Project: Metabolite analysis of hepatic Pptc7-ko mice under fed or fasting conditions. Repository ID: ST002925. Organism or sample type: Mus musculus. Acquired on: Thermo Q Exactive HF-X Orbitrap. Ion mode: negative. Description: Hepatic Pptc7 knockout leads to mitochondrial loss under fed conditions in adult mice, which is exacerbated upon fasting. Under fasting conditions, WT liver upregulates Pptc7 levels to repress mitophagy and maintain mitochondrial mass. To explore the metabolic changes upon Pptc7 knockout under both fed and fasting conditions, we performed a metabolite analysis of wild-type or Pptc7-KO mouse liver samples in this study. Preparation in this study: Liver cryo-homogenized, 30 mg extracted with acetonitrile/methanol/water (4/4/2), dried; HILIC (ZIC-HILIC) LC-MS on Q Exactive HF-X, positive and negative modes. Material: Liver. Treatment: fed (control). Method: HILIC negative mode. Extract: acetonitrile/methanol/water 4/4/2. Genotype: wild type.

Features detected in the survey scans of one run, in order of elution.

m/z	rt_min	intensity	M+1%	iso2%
140.985	15.62	1.0e6	-	-
154.967	15.64	5.9e5	-	-
172.917	15.64	4.9e5	-	-
154.876	15.65	1.3e6	-	-
172.810	15.65	1.1e6	-	-
140.907	15.65	6.4e5	-	-
155.128	15.65	5.9e5	-	-
76.969	15.66	9.1e5	-	-
154.965	15.68	7.4e5	-	-
140.985	15.69	1.2e6	-	-
547.863	15.71	9.9e5	-	-
124.006	15.71	8.5e5	-	-
101.023	15.73	1.9e6	-	-
154.967	15.75	5.9e5	-	-
84.950	15.79	1.4e6	-	-
76.969	15.82	9.6e5	-	-
101.023	15.83	2.0e6	-	-
154.876	15.83	1.6e6	-	-
172.810	15.83	1.2e6	-	-
140.985	15.83	1.2e6	-	-
155.124	15.83	8.1e5	-	-
140.907	15.83	8.0e5	-	-
232.694	15.83	6.3e5	-	-
173.103	15.83	6.3e5	-	-
155.128	15.83	6.1e5	-	-
173.107	15.83	4.9e5	-	-
136.935	15.83	4.8e5	-	-
335.902	15.85	5.4e5	-	-
96.969	15.86	1.1e6	-	-
173.000	15.86	5.6e5	-	-
136.935	15.86	4.8e5	-	-
154.967	15.88	6.5e5	-	-
172.917	15.89	5.7e5	-	-
274.879	15.95	1.3e6	-	-
172.998	15.95	6.7e5	-	-
553.765	15.95	5.5e5	-	-
364.889	15.96	1.6e6	-	-
353.857	15.96	4.7e5	-	-
88.039	15.98	1.4e6	-	-
95.979	15.99	1.2e6	-	-
175.953	16.00	7.0e5	-	-
140.985	16.02	1.2e6	-	-
448.846	16.03	3.5e6	30	-
373.897	16.03	1.4e6	-	-
172.915	16.03	6.3e5	-	-
431.835	16.04	3.3e6	-	-
412.824	16.04	3.2e6	-	-
509.812	16.04	2.6e6	-	-
510.810	16.04	2.2e6	-	-
490.802	16.04	2.0e6	-	-
552.767	16.04	1.5e6	-	-
451.875	16.04	7.8e5	-	-
155.038	16.04	5.7e5	-	-
288.909	16.05	2.4e6	-	-
76.969	16.10	9.3e5	-	-
295.887	16.13	6.9e5	-	-
432.832	16.16	2.6e6	-	-
550.769	16.17	4.2e6	-	-
315.927	16.17	2.7e6	-	-
156.943	16.17	1.0e6	-	-
155.038	16.17	5.8e5	-	-
173.001	16.17	5.0e5	-	-
136.935	16.17	4.8e5	-	-
313.898	16.18	1.0e6	-	-
414.821	16.18	8.5e5	-	-
234.928	16.20	1.7e6	-	-
154.875	16.21	1.5e6	-	-
172.809	16.21	1.3e6	-	-
140.907	16.21	7.7e5	-	-
155.128	16.21	7.4e5	-	-
232.693	16.21	6.6e5	-	-
173.107	16.21	6.2e5	-	-
120.037	16.24	8.4e5	-	-
136.935	16.24	4.8e5	-	-
76.969	16.25	1.0e6	-	-
337.898	16.27	5.0e5	-	-
155.035	16.28	7.9e5	-	-
469.885	16.32	3.1e6	-	-
392.907	16.32	2.5e6	-	-
628.746	16.32	2.4e6	-	-
393.904	16.32	1.5e6	-	-
373.864	16.32	1.1e6	-	-
136.935	16.35	5.5e5	-	-
116.928	16.37	4.7e5	-	-
101.023	16.38	1.7e6	-	-
91.029	16.39	1.1e6	-	-
115.039	16.39	5.0e5	-	-
154.966	16.40	7.5e5	-	-
172.917	16.40	5.9e5	-	-
119.946	16.41	5.1e5	-	-
99.006	16.41	4.7e5	-	-
76.969	16.45	9.1e5	-	-
124.006	16.46	5.3e5	-	-
174.961	16.48	2.0e6	-	-
84.950	16.48	1.6e6	-	-
172.999	16.48	6.3e5	-	-
154.875	16.51	1.2e6	-	-
172.809	16.51	9.8e5	-	-
155.125	16.51	9.7e5	-	-
173.103	16.51	7.9e5	-	-
140.907	16.51	5.5e5	-	-
232.693	16.51	5.1e5	-	-
141.123	16.51	4.8e5	-	-
76.969	16.54	1.0e6	-	-
140.985	16.60	1.2e6	-	-
136.990	16.63	2.4e6	-	-
492.799	16.65	6.4e5	-	-
689.713	16.65	5.2e5	-	-
154.875	16.66	1.3e6	-	-
155.125	16.66	1.3e6	-	-
172.809	16.66	1.1e6	-	-
173.103	16.66	1.1e6	-	-
491.801	16.66	8.8e5	-	-
120.037	16.66	8.4e5	-	-
141.123	16.66	6.3e5	-	-
233.153	16.66	6.0e5	-	-
101.023	16.69	1.8e6	-	-
172.914	16.70	5.5e5	-	-
88.039	16.71	1.5e6	-	-
155.035	16.71	6.7e5	-	-
154.966	16.75	7.9e5	-	-
314.895	16.77	4.7e5	-	-
84.950	16.79	1.4e6	-	-
629.746	16.79	1.1e6	-	-
91.029	16.79	1.1e6	-	-
101.023	16.80	1.8e6	-	-
154.875	16.80	1.6e6	-	-
155.124	16.80	1.4e6	-	-
172.809	16.80	1.3e6	-	-
173.103	16.80	1.1e6	-	-
140.907	16.80	7.4e5	-	-
232.693	16.80	7.3e5	-	-
237.957	16.80	5.3e5	-	-
374.862	16.80	4.9e5	-	-
76.969	16.82	1.0e6	-	-
140.985	16.84	9.1e5	-	-
136.990	16.85	2.3e6	-	-
155.124	16.85	1.3e6	-	-
511.809	16.85	6.4e5	-	-
173.103	16.86	1.1e6	-	-
287.911	16.86	8.7e5	-	-
141.123	16.86	6.3e5	-	-
233.152	16.86	6.1e5	-	-
84.950	16.89	1.3e6	-	-
450.843	16.89	9.2e5	-	-
155.128	16.89	5.6e5	-	-
95.979	16.91	1.3e6	-	-
234.983	16.92	6.0e5	-	-
140.985	16.94	1.1e6	-	-
88.039	16.95	1.3e6	-	-
173.107	16.95	4.9e5	-	-
155.038	16.96	6.6e5	-	-
173.001	16.96	5.1e5	-	-
688.713	16.97	9.5e5	-	-
136.935	16.98	5.5e5	-	-
140.985	16.99	1.2e6	-	-
84.950	17.02	1.4e6	-	-
76.969	17.03	9.6e5	-	-
140.985	17.04	1.1e6	-	-
136.990	17.05	2.4e6	-	-
155.124	17.06	1.1e6	-	-
76.969	17.06	9.0e5	-	-
442.866	17.06	5.8e5	-	-
88.039	17.07	1.3e6	-	-
101.023	17.08	1.8e6	-	-
294.888	17.09	4.2e6	-	-
630.744	17.09	1.0e6	-	-
172.914	17.09	5.8e5	-	-
690.711	17.09	5.1e5	-	-
366.886	17.10	7.9e5	-	-
294.942	17.11	1.5e6	-	-
172.809	17.11	1.2e6	-	-
140.907	17.11	7.2e5	-	-
210.931	17.12	4.2e6	-	-
155.036	17.13	8.1e5	-	-
103.039	17.13	7.5e5	-	-
155.128	17.15	4.9e5	-	-
154.967	17.18	7.7e5	-	-
155.038	17.18	6.3e5	-	-
140.985	17.19	1.2e6	-	-
235.921	17.22	9.5e5	-	-
610.790	17.22	6.2e5	-	-
140.985	17.24	1.1e6	-	-
120.037	17.24	8.5e5	-	-
76.969	17.26	1.1e6	-	-
87.008	17.27	5.1e5	-	-
319.063	17.28	1.0e6	13	-
227.101	17.29	1.8e6	11	-
241.086	17.29	1.2e6	-	-
213.085	17.29	5.3e5	-	-
101.023	17.32	1.6e6	-	-
172.998	17.32	6.3e5	-	-
234.975	17.33	1.9e6	-	-
120.037	17.35	8.5e5	-	-
140.908	17.35	5.9e5	-	-
88.039	17.37	1.2e6	-	-
155.128	17.37	5.3e5	-	-
173.000	17.39	5.0e5	-	-
101.023	17.41	1.8e6	4	-
155.038	17.41	6.3e5	-	-
